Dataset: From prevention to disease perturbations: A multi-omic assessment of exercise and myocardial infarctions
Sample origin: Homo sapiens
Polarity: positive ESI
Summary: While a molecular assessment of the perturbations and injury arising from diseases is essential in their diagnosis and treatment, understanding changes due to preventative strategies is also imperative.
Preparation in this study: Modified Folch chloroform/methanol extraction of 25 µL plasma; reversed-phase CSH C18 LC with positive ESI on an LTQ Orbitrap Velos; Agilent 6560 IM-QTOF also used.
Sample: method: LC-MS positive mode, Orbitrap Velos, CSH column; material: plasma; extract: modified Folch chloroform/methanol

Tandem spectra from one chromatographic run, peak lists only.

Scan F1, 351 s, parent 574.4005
320.2282 <12>
485.4054 <12>
487.3864 <38>
488.1718 <56>
511.2070 <9>
514.2475 <38>
516.3511 <12>
529.9149 <18>
538.3666 <14>
544.7883 <14>
555.7007 <59>
556.4144 <100>
557.2958 <32>
565.1275 <17>

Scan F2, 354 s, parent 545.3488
184.1167 <26>
185.1237 <8>
186.1213 <6>
526.3570 <100>
527.3725 <35>

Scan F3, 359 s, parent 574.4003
291.2014 <10>
317.2238 <12>
433.1374 <16>
455.2779 <31>
465.9787 <12>
481.0454 <15>
487.2377 <54>
488.2145 <100>
531.1821 <15>
539.4976 <12>
555.3740 <24>
556.4800 <52>
557.5471 <17>
566.8801 <15>

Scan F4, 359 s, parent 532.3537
375.1719 <100>
431.2343 <89>
487.2969 <32>
532.3544 <5>

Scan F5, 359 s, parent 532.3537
431.2351 <23>
487.2391 <100>

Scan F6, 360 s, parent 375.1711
263.0470 <49>
319.1095 <100>
375.1723 <60>

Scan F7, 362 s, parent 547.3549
485.2300 <7>
487.2846 <12>
488.3719 <6>
489.4390 <7>
502.9984 <4>
528.4525 <13>
529.3619 <100>
530.3586 <58>
538.0556 <4>

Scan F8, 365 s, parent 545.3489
184.0396 <6>
318.3021 <5>
460.1989 <8>
463.2086 <4>
483.2621 <100>
484.1898 <77>
485.2725 <6>
489.1382 <5>
509.3996 <6>
526.3151 <13>
527.3492 <12>

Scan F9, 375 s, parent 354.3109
103.1174 <50>
116.0416 <62>
175.1480 <27>
266.1646 <15>
267.0756 <48>
284.9223 <22>
294.0395 <14>
296.1178 <21>
296.9244 <19>
308.3500 <39>
309.3363 <12>
310.0442 <18>
336.2651 <100>
337.2839 <25>

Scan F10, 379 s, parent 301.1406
240.2996 <4>
245.2840 <4>
247.2787 <5>
265.2575 <25>
266.2941 <4>
283.2161 <100>
284.2289 <8>

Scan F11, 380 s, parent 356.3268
227.0897 <22>
255.3031 <7>
255.9637 <7>
265.2944 <14>
267.1748 <8>
268.0583 <18>
281.2905 <12>
282.3031 <9>
298.2635 <9>
299.1749 <12>
320.2534 <100>
337.3116 <16>
338.2695 <32>
339.2301 <79>

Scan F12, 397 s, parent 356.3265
296.2260 <5>
310.1383 <8>
320.2650 <100>
338.3359 <15>
339.3899 <8>

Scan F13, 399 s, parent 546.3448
104.1067 <38>
105.1100 <8>
184.0733 <100>
185.0768 <24>
186.0775 <5>
527.3325 <19>
528.3348 <6>
546.3449 <10>

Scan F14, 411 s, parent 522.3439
184.0431 <30>
185.0314 <11>
503.2978 <100>
504.2892 <54>

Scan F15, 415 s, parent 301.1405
245.0781 <1>
301.1413 <100>

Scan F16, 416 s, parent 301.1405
173.1675 <8>
227.2886 <20>
228.1921 <65>
229.1053 <18>
240.1688 <17>
245.1085 <28>
246.1888 <8>
255.2488 <8>
265.2661 <10>
282.1944 <100>
283.1634 <47>
284.1049 <5>

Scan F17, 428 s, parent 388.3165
133.0599 <5>
201.0613 <5>
238.2162 <4>
269.2786 <4>
306.1371 <5>
329.1032 <6>
347.2518 <26>
370.2920 <45>
371.2537 <100>

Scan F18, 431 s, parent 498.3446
184.0626 <100>
185.0544 <36>
186.0631 <16>
478.4428 <5>
479.3838 <100>
480.3589 <70>

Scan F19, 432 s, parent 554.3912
104.1066 <100>
163.0161 <8>
184.0724 <11>
240.0992 <35>
242.0196 <11>
255.2318 <51>
260.0279 <8>
298.0450 <7>
453.1758 <8>
462.2794 <24>
494.2725 <23>
495.2832 <12>
498.2294 <9>
536.2729 <20>

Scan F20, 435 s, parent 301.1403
245.0777 <1>
301.1411 <100>

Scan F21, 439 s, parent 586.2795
361.2047 <22>
528.1837 <100>
567.4266 <6>
568.4310 <7>

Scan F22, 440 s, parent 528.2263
201.0884 <14>
241.1651 <10>
283.2531 <28>
378.2261 <21>
387.2832 <28>
433.1716 <6>
448.3177 <10>
466.1994 <7>
469.3690 <7>
472.1493 <22>
484.3486 <7>
509.4746 <7>
510.2911 <100>
511.4595 <7>

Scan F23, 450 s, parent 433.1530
215.1544 <10>
223.0654 <9>
244.9758 <11>
271.1750 <5>
279.0941 <27>
321.0022 <28>
335.1881 <32>
377.0443 <100>

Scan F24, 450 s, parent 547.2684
104.1067 <41>
105.1101 <5>
184.0733 <100>
185.0767 <12>
528.3450 <5>
529.3468 <8>

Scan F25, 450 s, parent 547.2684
184.0518 <30>
293.2284 <4>
487.3518 <7>
491.2059 <18>
528.4265 <100>
529.4062 <74>
530.4343 <9>

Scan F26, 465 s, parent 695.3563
325.1950 <7>
522.3168 <29>
544.3098 <10>
593.0388 <26>
636.6866 <13>
637.3466 <100>
638.3511 <24>
659.3575 <20>
660.2697 <18>
667.5580 <11>
678.4728 <20>
679.4169 <13>
686.4896 <12>
693.6629 <8>

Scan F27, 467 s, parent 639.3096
393.0860 <6>
394.0895 <9>
395.0916 <7>
526.1835 <19>
527.1860 <31>
582.2454 <37>
583.2482 <100>
639.3113 <15>

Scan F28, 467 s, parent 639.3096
581.4709 <19>
582.2591 <100>
583.1281 <55>

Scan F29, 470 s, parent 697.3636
325.1890 <8>
573.5490 <5>
637.2095 <100>
638.3693 <21>
639.4240 <26>
641.0782 <13>
658.7792 <8>
659.4058 <28>
660.3314 <9>
661.2490 <9>
668.6561 <14>
678.6439 <5>
679.4914 <25>
688.1973 <46>

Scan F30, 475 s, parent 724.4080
325.2401 <12>
544.3928 <9>
637.3055 <10>
638.3290 <100>
639.4683 <11>
659.5424 <14>
660.3391 <7>
663.4279 <5>
665.4759 <5>
666.3958 <9>
687.6537 <6>
706.6099 <26>
707.6500 <13>
715.9126 <5>

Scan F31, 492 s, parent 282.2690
222.2461 <4>
246.2390 <45>
264.2590 <100>

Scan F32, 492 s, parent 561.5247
97.9070 <20>
102.8771 <25>
193.0059 <28>
209.0014 <30>
264.2518 <30>
275.2924 <24>
342.1808 <23>
354.3156 <21>
389.9486 <22>
419.3924 <41>
463.3786 <29>
543.4746 <100>

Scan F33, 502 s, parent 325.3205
95.0846 <41>
128.9536 <49>
140.1307 <29>
157.8462 <33>
171.8315 <32>
198.1286 <29>
278.8007 <28>
293.1930 <100>
307.2609 <66>

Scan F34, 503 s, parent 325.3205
199.1995 <9>
205.2046 <9>
237.2849 <10>
240.2717 <9>
241.1723 <11>
265.3292 <16>
267.1270 <31>
271.1971 <9>
280.3167 <89>
281.1540 <10>
289.2602 <30>
291.3110 <17>
293.2973 <38>
307.3768 <100>

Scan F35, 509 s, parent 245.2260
109.1018 <12>
119.0758 <15>
121.0749 <35>
123.1268 <16>
133.0946 <47>
135.1075 <34>
147.1328 <58>
149.1140 <44>
161.1252 <97>
163.1202 <63>
175.1371 <100>
189.1330 <66>
203.1639 <29>
217.1828 <31>

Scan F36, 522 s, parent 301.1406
245.0786 <1>
301.1417 <100>

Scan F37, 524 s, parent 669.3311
181.0260 <18>
245.0937 <8>
283.1093 <12>
313.1198 <31>
369.1823 <100>
557.2061 <57>
613.2681 <96>
669.3287 <41>

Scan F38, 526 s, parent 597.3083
319.2063 <15>
340.1784 <8>
341.2129 <7>
403.3421 <42>
404.3480 <24>
497.4084 <10>
536.4656 <8>
537.3502 <10>
543.3531 <22>
544.3693 <17>
560.5179 <10>
578.4642 <34>
579.4512 <100>
580.4161 <8>

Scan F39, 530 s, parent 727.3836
471.0737 <25>
517.0710 <18>
573.5955 <35>
627.4824 <25>
641.5930 <50>
642.4548 <19>
666.2009 <27>
667.5682 <75>
668.6805 <94>
669.4683 <100>
690.7265 <37>
691.6399 <33>
709.4496 <53>
710.5233 <59>

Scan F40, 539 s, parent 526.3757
184.1335 <27>
185.0455 <8>
507.3820 <100>
508.1885 <20>

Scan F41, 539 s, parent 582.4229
104.1067 <88>
111.0083 <7>
184.0734 <43>
243.2730 <7>
283.2633 <100>
338.1758 <7>
340.9193 <6>
419.3562 <7>
452.8740 <9>
524.3716 <40>
526.1866 <19>
526.2614 <19>
541.5563 <8>
580.8618 <7>

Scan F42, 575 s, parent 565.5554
282.2707 <53>
283.2588 <100>
284.2735 <56>

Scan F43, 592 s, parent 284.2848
248.2754 <58>
266.2146 <100>

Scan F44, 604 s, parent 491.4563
210.1665 <100>
227.2206 <30>
474.4739 <47>

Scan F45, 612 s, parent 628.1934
415.2889 <43>
510.2693 <15>
512.3043 <10>
542.9341 <47>
545.9242 <16>
566.2053 <10>
568.3188 <28>
569.6064 <20>
584.1526 <13>
592.0090 <12>
609.8612 <34>
610.6177 <38>
611.4648 <100>
618.6799 <11>

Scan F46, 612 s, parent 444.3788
116.9834 <12>
128.9536 <55>
164.9201 <18>
280.1641 <15>
293.7881 <15>
325.3282 <48>
346.9054 <18>
384.2213 <16>
388.1177 <100>

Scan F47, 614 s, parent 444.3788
324.6885 <14>
358.8246 <32>
359.9026 <21>
363.0109 <17>
384.1940 <70>
385.0350 <30>
386.2469 <22>
387.2248 <20>
388.1807 <32>
400.7873 <23>
402.7957 <24>
426.2396 <100>
427.2460 <48>
435.3822 <21>

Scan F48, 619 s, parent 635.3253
219.1588 <4>
241.1852 <11>
271.2122 <6>
467.1482 <5>
523.1903 <25>
579.2704 <100>
618.4062 <5>

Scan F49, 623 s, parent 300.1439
81.0813 <9>
85.1041 <7>
168.1651 <9>
184.9886 <11>
226.1428 <9>
237.1201 <9>
240.1970 <44>
241.1131 <6>
242.0389 <10>
264.3280 <25>
265.2991 <11>
281.3470 <10>
282.2762 <100>
283.2127 <30>

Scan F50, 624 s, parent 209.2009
139.1689 <14>
149.0439 <100>
153.1706 <5>
167.0515 <65>
182.2149 <17>
191.0638 <79>

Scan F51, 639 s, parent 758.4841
281.0322 <60>
429.1188 <67>
503.1221 <100>
505.3111 <78>
637.4607 <36>
672.9908 <66>
673.7906 <59>
700.0963 <37>
701.1376 <67>
714.8310 <35>
723.4355 <34>
739.5579 <61>
740.4982 <92>
741.4837 <93>

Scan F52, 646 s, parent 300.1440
168.0606 <23>
199.9946 <10>
213.1610 <11>
218.0889 <10>
240.0172 <52>
242.2328 <11>
245.2305 <16>
255.7718 <14>
259.1497 <12>
266.1580 <9>
272.3074 <10>
281.2380 <14>
282.2162 <80>
283.2244 <100>

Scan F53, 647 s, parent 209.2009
100.0983 <5>
148.9770 <100>
166.9985 <62>
182.2140 <24>
191.0277 <91>

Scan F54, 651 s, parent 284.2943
199.0346 <7>
200.0722 <5>
248.2487 <49>
249.2411 <29>
266.2757 <100>
267.2659 <56>

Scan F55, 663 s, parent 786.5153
350.1409 <51>
483.2053 <8>
568.2509 <100>
624.4995 <7>
629.6783 <7>
671.0502 <7>
700.7602 <11>
701.3818 <37>
704.3574 <14>
726.3494 <16>
728.1599 <20>
730.5590 <11>
768.4406 <23>
769.6232 <11>

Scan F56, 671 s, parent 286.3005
88.1577 <5>
284.5586 <100>

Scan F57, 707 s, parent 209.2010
139.1748 <13>
149.0204 <100>
166.9788 <44>
182.1681 <14>
191.0057 <85>

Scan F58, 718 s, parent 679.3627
262.3210 <7>
500.3959 <13>
560.5587 <6>
561.7398 <4>
594.8763 <11>
619.4329 <7>
620.3121 <5>
621.2669 <100>
622.3088 <31>
623.4337 <7>
661.4572 <22>
662.4506 <35>
663.4855 <14>

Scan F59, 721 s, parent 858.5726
620.3070 <25>
625.6789 <20>
643.4077 <40>
644.4086 <22>
720.6106 <51>
770.4739 <21>
772.9467 <83>
773.8749 <26>
798.2868 <75>
799.7010 <21>
800.4263 <52>
802.4815 <41>
814.3099 <23>
840.4975 <100>

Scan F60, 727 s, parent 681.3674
262.3304 <20>
263.1625 <5>
475.2586 <8>
500.4839 <12>
621.3670 <34>
622.3906 <100>
625.3859 <10>
639.3293 <6>
662.5967 <5>
663.4744 <17>
672.9854 <5>
